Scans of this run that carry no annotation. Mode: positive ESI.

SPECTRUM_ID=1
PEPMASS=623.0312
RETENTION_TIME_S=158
(540.0057,100%)
(477.9893,64%)
(393.9712,52%)
(475.9933,43%)
(455.9874,38%)
(331.9543,36%)
(413.9764,33%)
(558.0168,33%)
(415.9722,26%)
(351.9597,24%)
(289.9428,24%)
(125.9913,16%)
(269.9373,16%)
(290.9265,14%)
(353.9549,13%)
(287.9472,12%)
(373.9641,11%)
(311.9479,11%)
(333.9498,10%)
(395.9667,10%)
(274.9328,8%)
(309.9509,8%)
(267.9417,8%)
(247.9339,6%)
(248.9795,6%)
(168.0014,6%)
(245.9368,6%)
(229.9224,5%)

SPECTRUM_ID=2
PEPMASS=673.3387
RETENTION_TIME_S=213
(116.0704,100%)
(316.1862,78%)
(173.1283,49%)
(70.0650,4%)

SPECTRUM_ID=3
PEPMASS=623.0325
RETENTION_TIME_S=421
(623.0317,100%)
(540.0051,73%)
(393.9714,38%)
(455.9875,26%)
(331.9531,23%)
(413.9762,22%)
(217.1331,18%)
(289.9429,16%)
(360.1915,16%)
(351.9605,15%)
(269.9366,13%)
(70.0651,12%)
(125.9915,10%)
(245.1291,9%)
(186.9633,7%)
(395.9663,7%)
(267.9393,6%)

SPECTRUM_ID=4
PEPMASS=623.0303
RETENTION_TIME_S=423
(623.0317,100%)
(540.0055,74%)
(393.9702,45%)
(217.1331,32%)
(455.9869,29%)
(331.9521,28%)
(360.1918,27%)
(413.9760,25%)
(351.9597,21%)
(70.0647,16%)
(289.9419,15%)
(125.9912,15%)
(269.9364,13%)
(245.1283,11%)
(287.9481,10%)
(263.1404,10%)
(311.9469,8%)
(373.9657,7%)
(248.9170,5%)

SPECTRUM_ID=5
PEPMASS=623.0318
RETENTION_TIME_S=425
(623.0316,100%)
(540.0060,74%)
(393.9710,42%)
(455.9875,28%)
(331.9546,25%)
(413.9758,25%)
(360.1917,22%)
(217.1330,21%)
(289.9441,18%)
(351.9594,16%)
(269.9373,12%)
(125.9909,12%)
(70.0649,11%)
(287.9465,9%)
(373.9638,8%)
(245.1297,7%)
(186.9622,7%)
(263.1393,6%)
(247.9330,5%)

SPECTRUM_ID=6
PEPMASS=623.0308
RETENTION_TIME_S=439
(623.0325,100%)
(540.0059,79%)
(477.9880,45%)
(393.9706,38%)
(455.9880,28%)
(331.9534,27%)
(413.9768,26%)
(351.9604,20%)
(289.9434,16%)
(269.9362,12%)
(125.9919,12%)
(290.9276,10%)
(311.9463,10%)
(353.9547,8%)
(373.9634,7%)
(267.9411,6%)
(206.9705,5%)
(186.9631,5%)
(245.9352,4%)

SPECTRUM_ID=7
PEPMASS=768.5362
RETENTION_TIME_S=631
(376.2593,100%)
(398.2413,56%)
(393.2855,37%)
(582.8583,5%)
(404.2387,3%)

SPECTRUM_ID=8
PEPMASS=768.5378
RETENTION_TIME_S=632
(376.2593,100%)
(398.2414,42%)
(393.2854,36%)
(582.8574,4%)

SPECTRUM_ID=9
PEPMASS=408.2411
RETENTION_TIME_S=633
(156.0322,100%)
(138.0219,64%)
(408.2406,36%)
(95.0853,3%)
(81.0695,2%)

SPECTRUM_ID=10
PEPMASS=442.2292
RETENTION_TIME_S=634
(156.0324,100%)
(138.0218,64%)
(442.2286,40%)
(95.0853,2%)

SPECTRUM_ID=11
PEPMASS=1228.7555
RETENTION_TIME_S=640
(410.2568,100%)
(156.0322,35%)
(819.5053,10%)
(392.2466,5%)
(408.2419,2%)

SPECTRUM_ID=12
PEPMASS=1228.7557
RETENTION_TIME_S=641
(410.2568,100%)
(156.0322,31%)
(819.5060,10%)
(392.2469,5%)

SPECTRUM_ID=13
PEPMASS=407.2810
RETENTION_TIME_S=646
(156.0321,100%)
(138.0216,57%)

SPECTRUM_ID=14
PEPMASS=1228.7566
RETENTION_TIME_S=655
(410.2566,100%)
(156.0322,29%)
(819.5046,10%)
(392.2463,5%)

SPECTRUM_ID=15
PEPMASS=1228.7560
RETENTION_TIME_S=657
(410.2565,100%)
(156.0322,31%)
(819.5054,10%)
(392.2466,5%)

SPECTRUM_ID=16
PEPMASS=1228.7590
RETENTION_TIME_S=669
(410.2567,100%)
(156.0322,34%)
(819.5043,11%)
(392.2461,5%)

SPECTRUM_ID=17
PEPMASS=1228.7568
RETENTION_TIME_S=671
(410.2569,100%)
(156.0322,37%)
(819.5070,11%)
(392.2472,5%)

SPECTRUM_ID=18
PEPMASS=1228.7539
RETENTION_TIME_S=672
(410.2567,100%)
(156.0324,35%)
(819.5071,12%)
(392.2457,5%)

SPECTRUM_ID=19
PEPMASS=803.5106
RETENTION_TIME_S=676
(156.0325,100%)
(394.2619,30%)
(410.2568,23%)
(138.0222,11%)
(392.2466,3%)

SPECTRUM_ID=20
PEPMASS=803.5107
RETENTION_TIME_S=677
(156.0324,100%)
(394.2618,28%)
(410.2569,21%)
(138.0219,12%)
(392.2473,3%)

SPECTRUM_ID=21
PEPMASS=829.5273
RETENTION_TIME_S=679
(156.0325,100%)
(394.2619,27%)
(436.2724,22%)
(158.0288,4%)

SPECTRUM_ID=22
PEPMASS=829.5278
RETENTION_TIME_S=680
(156.0323,100%)
(394.2618,23%)
(436.2729,23%)
(158.0291,4%)

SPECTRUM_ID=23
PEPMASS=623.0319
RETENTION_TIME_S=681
(540.0063,100%)
(477.9891,61%)
(393.9706,53%)
(475.9937,42%)
(455.9873,41%)
(558.0167,40%)
(413.9769,33%)
(331.9537,33%)
(415.9718,25%)
(351.9598,22%)
(289.9431,19%)
(269.9370,16%)
(290.9272,14%)
(125.9910,13%)
(353.9555,12%)
(395.9657,12%)
(373.9642,11%)
(333.9492,10%)
(311.9476,9%)
(287.9482,9%)
(309.9514,8%)
(274.9323,8%)
(267.9411,7%)
(349.9637,7%)
(371.9678,6%)
(248.9803,6%)
(247.9326,5%)
(186.9624,5%)
(206.9705,5%)
(245.9373,5%)
(229.9214,4%)
(227.9262,4%)

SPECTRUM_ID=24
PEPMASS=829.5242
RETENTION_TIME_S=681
(156.0325,100%)
(394.2617,22%)
(436.2734,19%)
(158.0294,5%)

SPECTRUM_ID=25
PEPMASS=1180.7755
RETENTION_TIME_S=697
(156.0324,100%)
(394.2623,57%)
(787.5157,10%)
(158.0286,4%)

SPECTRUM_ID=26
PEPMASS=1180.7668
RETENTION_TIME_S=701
(156.0324,100%)
(394.2624,63%)
(787.5160,11%)
(158.0286,4%)

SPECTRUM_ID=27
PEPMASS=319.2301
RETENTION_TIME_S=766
(287.2040,100%)
(319.2306,18%)
(83.0854,8%)
(97.1010,6%)
(94.0648,4%)

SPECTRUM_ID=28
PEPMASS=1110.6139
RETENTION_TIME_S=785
(522.3541,100%)
(184.0726,29%)
(104.1065,22%)
(504.3439,3%)

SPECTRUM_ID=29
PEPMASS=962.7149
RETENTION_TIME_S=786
(522.3546,100%)
(184.0728,41%)
(104.1067,27%)
(504.3448,3%)

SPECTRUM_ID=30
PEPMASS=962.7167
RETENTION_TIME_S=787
(522.3546,100%)
(184.0728,39%)
(104.1066,26%)
(504.3446,4%)

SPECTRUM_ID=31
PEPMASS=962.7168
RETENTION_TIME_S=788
(522.3546,100%)
(184.0730,39%)
(104.1066,26%)
(504.3441,3%)
(441.3685,2%)

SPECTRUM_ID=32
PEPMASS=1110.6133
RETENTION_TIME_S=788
(522.3543,100%)
(184.0728,28%)
(104.1067,21%)
(589.2658,4%)
(504.3451,2%)

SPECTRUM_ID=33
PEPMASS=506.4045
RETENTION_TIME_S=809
(104.1067,100%)
(506.4044,42%)
(353.3055,19%)
(132.1016,17%)
(155.0102,13%)
(86.0966,3%)
(73.0282,2%)

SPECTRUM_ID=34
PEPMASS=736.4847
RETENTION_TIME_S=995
(275.2041,100%)
(736.4847,39%)
(440.2129,24%)
(458.2260,6%)
(129.1020,2%)

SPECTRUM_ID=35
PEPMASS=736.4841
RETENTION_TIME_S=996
(275.2038,100%)
(736.4836,26%)
(440.2136,20%)
(458.2228,4%)
(95.0851,2%)

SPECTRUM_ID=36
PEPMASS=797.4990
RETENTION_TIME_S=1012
(287.2039,100%)
(195.0028,32%)
(625.4836,27%)
(83.0856,4%)

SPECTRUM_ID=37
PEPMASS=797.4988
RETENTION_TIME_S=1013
(287.2036,100%)
(195.0023,38%)
(625.4833,31%)
(97.1011,5%)

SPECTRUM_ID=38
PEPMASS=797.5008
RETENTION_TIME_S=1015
(287.2038,100%)
(195.0021,34%)
(625.4849,28%)
(97.1009,4%)

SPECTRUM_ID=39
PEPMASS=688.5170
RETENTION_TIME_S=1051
(156.0321,100%)
(392.2467,37%)
(410.2568,32%)
(688.5178,17%)
(158.0274,5%)
(97.1002,4%)
(83.0850,3%)

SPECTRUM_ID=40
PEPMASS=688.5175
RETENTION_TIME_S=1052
(156.0324,100%)
(392.2471,36%)
(410.2573,28%)
(688.5180,16%)
(95.0848,3%)

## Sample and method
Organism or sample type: Ruegeria
MS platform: impact II
This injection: strain: Ofav3-42; extract: Wet; medium: agar
Title: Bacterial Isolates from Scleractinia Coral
